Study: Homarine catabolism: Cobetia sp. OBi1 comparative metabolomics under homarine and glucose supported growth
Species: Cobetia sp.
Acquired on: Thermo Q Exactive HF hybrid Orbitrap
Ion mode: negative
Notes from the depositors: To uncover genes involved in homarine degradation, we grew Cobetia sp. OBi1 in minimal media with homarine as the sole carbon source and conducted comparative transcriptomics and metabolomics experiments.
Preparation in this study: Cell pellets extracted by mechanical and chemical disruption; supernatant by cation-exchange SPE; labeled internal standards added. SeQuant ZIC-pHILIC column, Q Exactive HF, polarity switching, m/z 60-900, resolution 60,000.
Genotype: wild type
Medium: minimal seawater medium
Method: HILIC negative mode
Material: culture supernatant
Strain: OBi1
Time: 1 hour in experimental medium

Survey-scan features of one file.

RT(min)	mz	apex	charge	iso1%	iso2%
18.74	95.024	6.2e5	-	-	-
18.74	65.997	5.3e5	-	-	-
18.74	93.008	5.2e5	-	-	-
18.74	149.046	4.9e5	-	-	-
18.74	187.062	4.7e5	-	-	-
18.82	94.992	8.8e5	-	-	-
18.87	61.987	2.5e6	-	-	-
18.96	94.992	9.6e5	-	-	-
19.06	61.987	2.4e6	-	-	-
19.17	61.996	8.5e5	-	-	-
19.24	95.024	6.9e5	-	-	-
19.24	86.024	6.0e5	-	-	-
19.31	61.987	2.3e6	-	-	-
19.31	120.056	6.5e5	-	-	-
19.32	94.992	1.0e6	-	-	-
19.36	80.964	1.1e6	-	-	-
19.37	120.056	9.0e5	-	-	-
19.37	105.045	7.7e5	-	-	-
19.37	123.056	6.2e5	-	-	-
19.39	83.024	3.7e6	-	-	-
19.39	68.013	1.5e6	-	-	-
19.39	66.009	1.0e6	-	-	-
19.39	82.029	1.0e6	-	-	-
19.39	86.024	5.8e5	-	-	-
19.39	69.008	4.6e5	-	-	-
19.42	226.054	8.1e5	-	-	-
19.42	61.996	7.6e5	-	-	-
19.51	135.944	1.3e6	-	-	-
19.64	94.992	1.0e6	-	-	-
19.64	90.970	9.7e5	-	-	-
19.66	135.944	1.3e6	-	-	-
19.67	61.987	2.4e6	-	-	-
19.70	66.009	7.9e5	-	-	-
19.72	98.024	5.2e5	-	-	-
20.07	90.970	9.9e5	-	-	-
20.13	122.035	1.4e6	-	-	-
20.13	105.045	1.0e6	-	-	-
20.13	120.056	1.0e6	1	8	-
20.13	66.009	7.2e5	-	-	-
20.13	107.043	6.8e5	-	-	-
